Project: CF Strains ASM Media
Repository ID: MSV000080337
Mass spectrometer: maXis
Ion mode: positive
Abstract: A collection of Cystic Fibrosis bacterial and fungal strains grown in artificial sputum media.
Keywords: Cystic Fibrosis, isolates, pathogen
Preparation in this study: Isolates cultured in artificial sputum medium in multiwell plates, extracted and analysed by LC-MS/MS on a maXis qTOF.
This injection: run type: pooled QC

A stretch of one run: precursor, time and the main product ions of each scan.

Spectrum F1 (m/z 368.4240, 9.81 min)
83.0502: 168;
117.0835: 100;
153.0979: 104;
183.1857: 119;
208.8870: 96;
213.1231: 135;
255.1233: 78;
263.0392: 47;
263.8943: 59;
282.1613: 125;
301.3502: 82;
324.3199: 166;
325.3304: 112;
332.1750: 131;
349.3066: 115;
350.1989: 102;
368.4251: 1000

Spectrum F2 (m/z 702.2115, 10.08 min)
82.0117: 93;
87.0446: 107;
115.0744: 134;
149.0422: 180;
161.0245: 102;
173.1511: 112;
174.0652: 113;
184.0740: 1000;
185.0773: 102;
223.0643: 234;
227.0498: 103;
279.1803: 94;
281.0490: 219;
285.0081: 155;
298.0804: 100;
299.0605: 236;
301.2532: 99;
355.0730: 524;
355.1112: 97;
356.0705: 268;
357.0607: 193;
359.0321: 301;
371.1043: 156;
372.0983: 140;
375.0774: 119;
418.0408: 94;
429.0901: 262;
430.0844: 121;
445.1201: 100;
533.3710: 99;
563.5015: 614;
563.6017: 102;
564.5008: 158;
565.5212: 99;
571.4060: 99;
605.5485: 106

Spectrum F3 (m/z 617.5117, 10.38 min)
72.9854: 343;
87.0391: 302;
111.0438: 284;
140.9566: 361;
159.1031: 391;
185.0847: 373;
206.1379: 349;
227.1968: 302;
242.2864: 320;
267.9333: 278;
290.9541: 296;
291.9348: 556;
311.9461: 284;
334.2324: 284;
338.3371: 296;
351.9643: 355;
357.1823: 320;
393.9903: 385;
403.2656: 308;
413.1053: 290;
413.9947: 337;
448.9499: 284;
457.9792: 296;
474.5735: 290;
478.0052: 308;
519.3610: 314;
540.0092: 1000;
540.0677: 314;
558.0096: 314;
560.5353: 408;
569.5595: 408;
574.3522: 290;
583.3144: 302;
615.4631: 402;
615.5819: 521;
617.5088: 302

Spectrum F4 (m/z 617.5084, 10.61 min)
87.0407: 598;
193.1152: 500;
204.8664: 522;
223.8855: 587;
224.8711: 554;
264.2683: 880;
288.9833: 522;
295.1858: 500;
304.1927: 543;
309.2827: 663;
332.1814: 609;
332.9246: 533;
338.3327: 652;
350.9461: 522;
351.9680: 674;
353.2289: 511;
362.7862: 500;
373.9688: 500;
393.2085: 620;
413.2619: 511;
413.9717: 522;
415.9680: 804;
432.1306: 500;
444.2396: 609;
455.9791: 543;
457.2679: 543;
475.9881: 717;
476.0200: 902;
477.9815: 1000;
539.9996: 533;
540.0140: 630;
558.0386: 641;
559.5090: 957;
563.3555: 500;
570.0754: 598;
615.5858: 652

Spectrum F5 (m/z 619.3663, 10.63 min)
88.0639: 135;
125.9861: 135;
154.1078: 126;
216.0553: 141;
243.9457: 135;
244.9360: 137;
248.9704: 133;
264.2662: 437;
265.2650: 124;
267.9395: 124;
269.9347: 215;
270.0784: 180;
284.8201: 124;
292.9189: 215;
331.9461: 200;
333.7163: 176;
338.1651: 130;
338.3369: 128;
351.9560: 209;
352.9381: 124;
371.9808: 135;
391.9684: 180;
393.9681: 196;
413.9836: 204;
455.9885: 178;
459.0259: 148;
475.9960: 217;
477.9897: 394;
485.3607: 141;
540.0068: 1000;
558.0276: 322;
561.5366: 133;
571.2493: 152;
576.0963: 124;
617.5070: 213;
619.3633: 693

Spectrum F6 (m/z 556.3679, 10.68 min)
90.9773: 928;
123.0425: 914;
219.0254: 1000;
224.0196: 700;
226.2238: 685;
230.0611: 714;
237.1096: 643;
238.9436: 800;
257.0794: 800;
303.1400: 614;
309.2750: 743;
311.3001: 543;
317.0966: 728;
327.2008: 614;
334.8647: 685;
356.0708: 571;
369.1795: 600;
387.9955: 471;
397.1647: 714;
430.3561: 457;
438.4395: 571;
448.1664: 857;
457.1665: 628;
464.4079: 814;
475.0019: 514;
475.2749: 557;
486.9604: 443;
523.2730: 814;
537.2758: 443;
539.4991: 471;
554.5027: 571;
554.5580: 842;
554.6472: 471;
554.8625: 557

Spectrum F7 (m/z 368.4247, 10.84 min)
72.1050: 91;
93.0693: 88;
95.8865: 91;
131.0840: 77;
148.1115: 133;
156.1407: 123;
165.0963: 74;
183.1776: 109;
184.0746: 123;
184.8900: 144;
199.9656: 126;
268.2653: 100;
313.0813: 95;
324.3236: 140;
337.7816: 119;
349.3065: 119;
365.6932: 53;
366.3778: 86;
368.4248: 1000

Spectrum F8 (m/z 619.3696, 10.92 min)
103.0000: 115;
125.9905: 115;
149.9533: 128;
157.1482: 171;
203.0667: 117;
221.1872: 115;
247.9337: 121;
264.2626: 117;
283.2740: 107;
287.9499: 126;
292.9919: 119;
313.2181: 115;
330.0116: 123;
351.9654: 119;
353.9532: 138;
357.1482: 111;
374.2308: 107;
375.9903: 121;
381.3052: 107;
393.9791: 259;
406.7097: 123;
414.9778: 138;
457.1368: 109;
457.9787: 211;
468.6888: 119;
475.9954: 243;
476.9864: 125;
477.9845: 529;
540.0041: 1000;
540.0718: 126;
558.0225: 134;
559.0191: 153;
559.5174: 142;
573.3812: 195;
616.5651: 262;
619.3690: 546

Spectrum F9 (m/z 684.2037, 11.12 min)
149.0440: 220;
167.0570: 224;
221.0848: 206;
223.0662: 102;
225.0433: 435;
226.0450: 70;
239.0940: 344;
240.0941: 90;
241.0925: 85;
267.0002: 87;
281.0546: 166;
282.0511: 128;
285.0071: 92;
286.0124: 71;
295.0986: 132;
299.0630: 313;
341.0204: 171;
342.0168: 129;
343.0075: 122;
355.0699: 669;
356.0678: 251;
357.0685: 126;
359.0294: 1000;
360.0265: 207;
361.0314: 137;
400.9928: 134;
415.0364: 75;
418.9928: 199;
420.0032: 69;
429.0888: 716;
430.0904: 356;
431.0898: 206;
474.9951: 74;
489.0612: 74;
616.5625: 73;
617.5133: 76

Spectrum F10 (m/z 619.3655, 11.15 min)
97.0639: 218;
168.0056: 241;
185.9513: 190;
204.9726: 170;
242.2912: 170;
247.9228: 265;
262.2565: 340;
264.2667: 486;
264.2982: 180;
265.9490: 184;
269.9449: 170;
274.9257: 208;
282.2884: 238;
309.2837: 190;
351.1781: 190;
351.9588: 173;
370.9622: 184;
371.2533: 184;
376.3110: 194;
411.9832: 211;
413.9768: 299;
415.0514: 177;
455.9855: 289;
457.8392: 190;
475.9888: 275;
477.9962: 405;
535.2605: 221;
540.0046: 582;
541.0573: 187;
546.9038: 173;
558.0206: 391;
573.3630: 173;
583.3245: 211;
617.5306: 187;
617.7184: 177;
619.3709: 1000

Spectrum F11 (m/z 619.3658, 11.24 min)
120.0423: 182;
158.9676: 196;
183.9639: 250;
197.0777: 209;
203.1801: 196;
206.8862: 196;
212.1431: 179;
221.2256: 179;
236.2380: 193;
243.9538: 179;
247.0405: 220;
270.0000: 196;
290.9301: 209;
331.9573: 263;
337.1897: 176;
351.9864: 226;
354.9444: 186;
371.9577: 213;
393.3036: 179;
393.9713: 334;
394.0175: 186;
431.0575: 230;
455.9894: 365;
458.0000: 213;
470.3559: 179;
475.9935: 469;
477.9917: 186;
478.9841: 172;
480.0367: 223;
495.0390: 196;
540.0082: 642;
541.5327: 203;
553.4587: 213;
558.0172: 416;
617.4885: 270;
619.3687: 1000

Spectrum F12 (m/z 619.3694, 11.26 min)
107.9653: 271;
119.0905: 214;
125.9908: 453;
156.1459: 263;
173.0756: 243;
207.9832: 296;
213.1176: 214;
259.2520: 243;
262.2520: 658;
264.2758: 251;
267.9434: 276;
270.9225: 230;
280.2782: 296;
280.7843: 222;
295.1539: 333;
309.2944: 206;
330.2797: 230;
349.1844: 202;
351.9590: 210;
391.2493: 247;
413.9860: 300;
415.1003: 206;
422.9293: 230;
455.9859: 222;
477.9929: 407;
494.0013: 457;
520.0008: 210;
540.0082: 815;
541.0000: 317;
558.0123: 379;
573.3693: 568;
586.5846: 276;
612.9799: 230;
616.3065: 222;
616.3950: 222;
619.3642: 1000

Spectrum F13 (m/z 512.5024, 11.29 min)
95.0823: 427;
98.0929: 321;
98.1067: 344;
112.1211: 336;
133.0877: 382;
142.9368: 458;
176.0619: 427;
205.1033: 504;
256.2664: 664;
257.2617: 374;
272.2394: 374;
272.9779: 366;
311.1850: 344;
360.3418: 374;
363.7925: 382;
381.7992: 718;
385.2640: 366;
387.8005: 382;
404.8164: 405;
426.8095: 405;
427.2203: 351;
429.1577: 427;
430.0807: 359;
442.8134: 328;
442.9557: 412;
444.8236: 366;
453.7850: 481;
454.7860: 366;
469.3728: 916;
471.7974: 366;
475.1892: 374;
487.7996: 397;
489.8125: 344;
493.3032: 321;
510.3463: 405;
512.5026: 1000

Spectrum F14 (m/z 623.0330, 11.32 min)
93.0694: 112;
145.0982: 142;
151.1537: 131;
235.8841: 129;
239.2668: 120;
246.9285: 120;
248.9192: 129;
254.9234: 112;
262.2528: 123;
264.2671: 155;
282.2851: 172;
308.9377: 183;
332.9456: 116;
349.9648: 151;
351.9572: 179;
373.9650: 155;
393.9743: 254;
394.9619: 138;
413.9812: 114;
435.3365: 114;
456.9804: 118;
475.9983: 256;
477.9930: 254;
478.9914: 176;
487.4045: 120;
511.4547: 146;
536.5905: 120;
540.0062: 1000;
540.0822: 123;
541.0018: 114;
547.2479: 112;
558.0159: 366;
619.3153: 118;
619.3722: 273;
620.3757: 303;
623.0306: 800

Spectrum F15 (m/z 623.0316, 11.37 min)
84.0587: 128;
125.9907: 106;
184.8873: 146;
200.9480: 124;
243.2870: 128;
250.2506: 110;
262.2509: 116;
264.2702: 294;
267.9472: 122;
270.9222: 134;
289.9409: 114;
310.0077: 124;
311.0060: 106;
327.0143: 114;
327.9676: 116;
333.9346: 106;
351.9574: 120;
353.9475: 130;
370.9544: 162;
393.9983: 148;
396.3852: 110;
413.9850: 118;
475.9898: 136;
477.9947: 327;
506.8030: 140;
530.8999: 134;
539.9995: 653;
558.0187: 188;
561.5231: 124;
575.3624: 106;
619.3623: 301;
619.4040: 120;
620.3828: 136;
621.3400: 126;
621.4285: 116;
623.0322: 1000

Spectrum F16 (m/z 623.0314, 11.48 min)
90.9784: 360;
105.0640: 203;
121.9995: 193;
125.9912: 216;
204.9727: 225;
222.9705: 203;
262.2580: 248;
309.0454: 183;
331.0161: 203;
331.9499: 307;
349.9714: 219;
351.9542: 369;
353.9507: 261;
371.1543: 196;
373.0011: 190;
373.9577: 209;
380.1725: 196;
393.9679: 360;
394.9786: 203;
399.1122: 190;
410.1726: 196;
413.9821: 235;
415.9668: 216;
437.2122: 245;
455.9862: 461;
476.0019: 183;
477.9877: 905;
515.3768: 196;
526.0139: 196;
540.0013: 690;
558.0167: 703;
582.0036: 209;
619.3631: 428;
620.3510: 206;
621.4129: 265;
623.0309: 1000

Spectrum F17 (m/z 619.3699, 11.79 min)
120.9919: 149;
127.1000: 135;
168.0006: 129;
179.1058: 129;
187.1406: 143;
189.7713: 155;
198.9973: 129;
205.1348: 181;
233.1687: 181;
269.9353: 129;
283.2609: 169;
287.9378: 163;
331.9509: 192;
355.0596: 172;
364.2924: 158;
383.0083: 135;
389.0858: 158;
393.9751: 269;
394.0382: 135;
395.9687: 155;
413.0009: 149;
413.9823: 160;
415.9878: 175;
417.9077: 181;
455.9741: 175;
475.9907: 172;
477.9930: 275;
495.9871: 152;
505.7882: 135;
520.9669: 140;
539.9299: 149;
540.0060: 450;
558.0259: 421;
573.3633: 155;
617.5077: 138;
619.3696: 1000

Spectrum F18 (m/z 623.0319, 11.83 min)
81.0695: 130;
90.9756: 132;
209.0769: 145;
226.9784: 130;
250.2477: 185;
269.9337: 143;
270.0005: 185;
288.9877: 153;
289.9449: 204;
311.9536: 132;
374.3970: 140;
394.9738: 135;
413.1139: 135;
415.9782: 212;
416.9734: 153;
421.1854: 135;
447.3976: 156;
456.0322: 251;
473.9984: 140;
475.9904: 270;
477.9941: 328;
479.0190: 188;
539.0063: 172;
540.0020: 1000;
541.0186: 153;
541.0806: 177;
542.0124: 148;
549.3334: 151;
553.3664: 140;
558.0226: 381;
575.3581: 180;
619.3755: 222;
620.3599: 233;
620.3898: 275;
620.4489: 188;
623.0349: 484

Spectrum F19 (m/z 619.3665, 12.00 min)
125.9926: 316;
127.1533: 352;
147.0172: 326;
161.0823: 399;
168.9701: 326;
190.9252: 259;
192.8777: 368;
199.1283: 275;
202.8540: 275;
206.9001: 285;
207.0660: 275;
230.1483: 337;
243.9410: 342;
247.9032: 290;
281.8468: 301;
285.9532: 347;
289.9540: 311;
329.9568: 311;
331.9568: 321;
332.2974: 270;
333.9457: 378;
353.9615: 249;
363.1612: 254;
373.9612: 254;
415.9702: 539;
449.9898: 311;
455.9846: 264;
475.9869: 306;
477.9863: 440;
538.0817: 301;
540.0090: 927;
558.0187: 528;
573.3582: 259;
578.9665: 306;
617.3859: 326;
619.3656: 1000

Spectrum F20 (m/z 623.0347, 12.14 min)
90.9831: 180;
103.9870: 165;
167.0150: 193;
184.8846: 155;
200.8662: 165;
226.9527: 180;
240.2763: 209;
267.9366: 212;
280.8905: 203;
282.3060: 165;
285.0739: 199;
287.9475: 158;
291.9383: 184;
311.2939: 177;
340.3581: 161;
352.0128: 203;
373.9653: 301;
387.7923: 165;
415.9781: 155;
416.9649: 168;
429.1080: 203;
475.9561: 184;
477.9895: 411;
494.0050: 177;
496.0054: 196;
517.2928: 177;
540.0073: 1000;
541.0202: 269;
558.0232: 228;
574.5662: 165;
619.3668: 304;
620.3691: 377;
620.8922: 177;
621.1367: 196;
621.4229: 310;
623.0303: 608

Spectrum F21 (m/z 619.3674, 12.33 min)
90.9754: 185;
120.9960: 168;
165.1651: 134;
177.0309: 123;
205.1143: 162;
213.0068: 126;
222.9854: 148;
228.1114: 154;
230.1425: 148;
264.2590: 129;
267.1201: 148;
271.2099: 140;
370.9501: 146;
374.4385: 148;
393.9691: 375;
399.2235: 160;
400.2649: 143;
413.9781: 132;
414.9571: 126;
457.9872: 160;
475.9859: 291;
477.9828: 269;
540.0031: 1000;
545.0309: 126;
558.0164: 196;
559.0317: 126;
559.5222: 126;
573.3542: 202;
574.3369: 143;
575.5047: 137;
598.2972: 140;
616.5864: 151;
617.4083: 129;
617.6333: 137;
617.6728: 174;
619.3712: 529

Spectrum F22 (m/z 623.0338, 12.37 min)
121.8747: 246;
184.1395: 242;
184.8902: 212;
186.9584: 217;
203.9690: 217;
226.9481: 221;
237.1101: 225;
248.9788: 225;
257.2521: 217;
309.9519: 262;
334.9492: 283;
373.3323: 221;
387.3270: 262;
393.9631: 279;
413.2149: 312;
434.9923: 217;
455.9857: 225;
475.9974: 292;
477.9873: 441;
495.9958: 217;
540.0112: 1000;
541.0087: 292;
541.0482: 258;
541.1129: 237;
542.0129: 283;
558.0116: 446;
564.5377: 296;
573.3571: 242;
574.3953: 279;
620.3638: 387;
620.3806: 379;
620.5578: 229;
620.7806: 246;
620.8896: 288;
621.3818: 529;
623.0287: 917

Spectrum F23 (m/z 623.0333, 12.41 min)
164.9627: 284;
191.9545: 258;
247.9415: 274;
248.9819: 310;
265.2848: 316;
265.9425: 284;
266.9939: 310;
292.2748: 284;
309.9483: 342;
332.8422: 332;
333.9601: 468;
334.9381: 274;
337.0077: 284;
354.9432: 284;
375.1935: 332;
393.9694: 363;
394.9797: 379;
413.9777: 637;
455.9939: 590;
457.9936: 284;
475.2844: 321;
476.0099: 505;
477.9857: 579;
540.0024: 753;
541.0016: 384;
558.0188: 342;
560.0027: 300;
583.0940: 321;
598.0600: 316;
602.9118: 316;
619.3484: 295;
619.3915: 374;
620.3748: 279;
620.9290: 263;
621.2609: 289;
623.0280: 1000

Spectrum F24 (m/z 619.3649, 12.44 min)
59.0081: 128;
100.9184: 184;
133.0897: 193;
181.0660: 174;
208.9729: 128;
209.9770: 137;
216.0990: 125;
216.9268: 181;
233.9154: 125;
241.2228: 146;
250.1527: 178;
253.2782: 150;
282.2845: 178;
291.9344: 212;
311.9527: 143;
315.9011: 165;
352.9528: 131;
353.9584: 168;
413.9801: 128;
415.9703: 165;
476.0240: 193;
477.7004: 168;
477.9847: 305;
486.2936: 178;
540.0085: 489;
541.0125: 262;
549.4438: 184;
558.0125: 361;
562.8796: 227;
573.3575: 178;
579.2684: 168;
594.3940: 131;
616.3590: 137;
616.5713: 168;
617.5895: 203;
619.3669: 1000

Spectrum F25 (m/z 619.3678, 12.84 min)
90.9763: 234;
138.1475: 217;
175.0285: 174;
212.9162: 204;
226.9443: 161;
252.9297: 207;
267.0836: 147;
268.1438: 187;
291.9337: 174;
316.1583: 231;
320.8590: 154;
331.9527: 247;
351.9555: 161;
370.0383: 214;
393.9651: 278;
416.0058: 164;
418.2428: 214;
439.6544: 191;
455.9903: 154;
475.9933: 227;
477.9891: 194;
485.3635: 151;
513.0450: 247;
515.7727: 161;
540.0014: 812;
541.0084: 191;
543.5591: 237;
558.0193: 378;
559.5158: 167;
559.6522: 187;
560.0049: 197;
573.3525: 244;
590.7293: 167;
615.5928: 207;
617.4969: 167;
619.3629: 1000

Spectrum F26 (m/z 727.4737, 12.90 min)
87.0428: 93;
117.0942: 63;
142.9366: 57;
203.1256: 129;
241.0688: 74;
311.1883: 67;
319.2173: 69;
337.1790: 80;
341.0301: 55;
357.0922: 62;
391.7877: 60;
396.9948: 79;
398.7038: 69;
420.8831: 85;
441.3125: 60;
542.4819: 59;
570.9837: 64;
586.4153: 95;
591.5361: 75;
592.4916: 60;
593.5228: 67;
603.4534: 57;
608.3907: 62;
627.5143: 77;
627.5990: 57;
660.5970: 242;
661.5811: 75;
661.8232: 70;
685.4351: 1000;
686.4423: 492;
687.4424: 93;
687.5727: 62;
688.4404: 75;
704.4491: 59;
725.5660: 122;
727.4645: 153

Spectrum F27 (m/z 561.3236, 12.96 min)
90.9905: 165;
107.9650: 77;
135.0000: 99;
163.8621: 88;
177.1102: 109;
188.9802: 140;
208.8896: 109;
210.9633: 73;
211.0789: 84;
215.1300: 90;
216.9269: 107;
282.2745: 112;
285.7553: 73;
293.3628: 75;
307.2692: 82;
310.3118: 101;
323.9188: 92;
337.1312: 165;
375.1928: 92;
380.2152: 90;
383.3575: 86;
391.2050: 165;
392.9251: 107;
431.2720: 140;
469.3173: 69;
493.0417: 90;
497.1774: 73;
515.3303: 208;
516.3219: 97;
517.0164: 86;
529.5122: 75;
533.3203: 114;
558.5679: 116;
559.3792: 429;
559.5167: 459;
561.3241: 1000

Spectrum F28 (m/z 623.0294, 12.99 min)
100.0715: 233;
125.9928: 269;
158.9627: 429;
163.0032: 290;
181.9446: 229;
185.1522: 257;
222.9796: 233;
233.0378: 229;
264.2704: 600;
265.2708: 274;
271.9340: 310;
281.2603: 257;
282.2766: 225;
283.2809: 233;
289.9486: 233;
292.2914: 269;
393.9657: 212;
413.9693: 363;
415.9747: 237;
455.9865: 457;
476.0121: 314;
477.9900: 465;
496.0082: 229;
540.0046: 1000;
541.0048: 204;
558.0938: 249;
560.0397: 294;
602.7549: 233;
605.6231: 220;
619.4086: 278;
620.3091: 212;
620.3674: 323;
620.5799: 229;
621.3097: 220;
621.4286: 253;
623.0327: 290

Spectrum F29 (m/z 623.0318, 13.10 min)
106.9655: 170;
207.9913: 200;
208.9643: 191;
226.9515: 203;
243.9445: 200;
253.9431: 161;
264.2683: 973;
265.2737: 494;
282.2853: 167;
290.0119: 258;
290.9436: 176;
296.2539: 173;
336.9342: 170;
341.1656: 173;
349.9616: 161;
353.9501: 167;
354.9380: 170;
394.9888: 164;
408.9498: 179;
413.9687: 158;
415.9684: 194;
421.2171: 179;
455.9900: 267;
456.9753: 206;
475.9930: 394;
477.9904: 1000;
540.0107: 279;
558.0140: 176;
558.0879: 194;
619.3672: 227;
619.7100: 194;
620.3629: 291;
620.7546: 161;
621.3936: 264;
621.4594: 164;
623.0338: 736

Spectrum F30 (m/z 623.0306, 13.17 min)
107.9668: 191;
152.1715: 134;
158.9623: 367;
174.9787: 178;
184.0740: 134;
216.9203: 139;
226.9552: 269;
246.9150: 159;
252.9046: 169;
264.2677: 159;
265.2767: 164;
287.9769: 134;
294.9442: 152;
330.9650: 161;
331.9500: 218;
352.7991: 183;
393.9647: 291;
401.8565: 137;
453.8521: 137;
457.9735: 274;
460.1414: 176;
463.2382: 144;
475.9996: 174;
477.9851: 230;
491.7835: 137;
507.1818: 166;
510.8639: 147;
527.5233: 139;
540.0103: 1000;
540.9963: 218;
558.0220: 311;
573.3595: 142;
620.4379: 159;
621.3577: 147;
621.4271: 142;
623.0347: 699

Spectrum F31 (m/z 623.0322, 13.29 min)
97.0987: 99;
105.9847: 91;
177.1601: 107;
216.9169: 91;
225.9303: 94;
247.9436: 104;
249.8913: 86;
252.2674: 98;
263.8997: 94;
264.2655: 101;
265.2869: 150;
267.1877: 122;
289.9521: 207;
291.9270: 86;
311.9485: 86;
329.9540: 150;
330.9431: 88;
331.9552: 234;
353.9686: 98;
377.0540: 86;
385.0594: 109;
393.9700: 166;
415.9748: 130;
456.9810: 96;
475.3213: 93;
475.9931: 252;
477.9889: 342;
478.9904: 124;
509.6736: 91;
540.0027: 866;
541.0052: 96;
558.0135: 208;
602.0553: 98;
620.7183: 101;
621.3722: 125;
623.0288: 1000
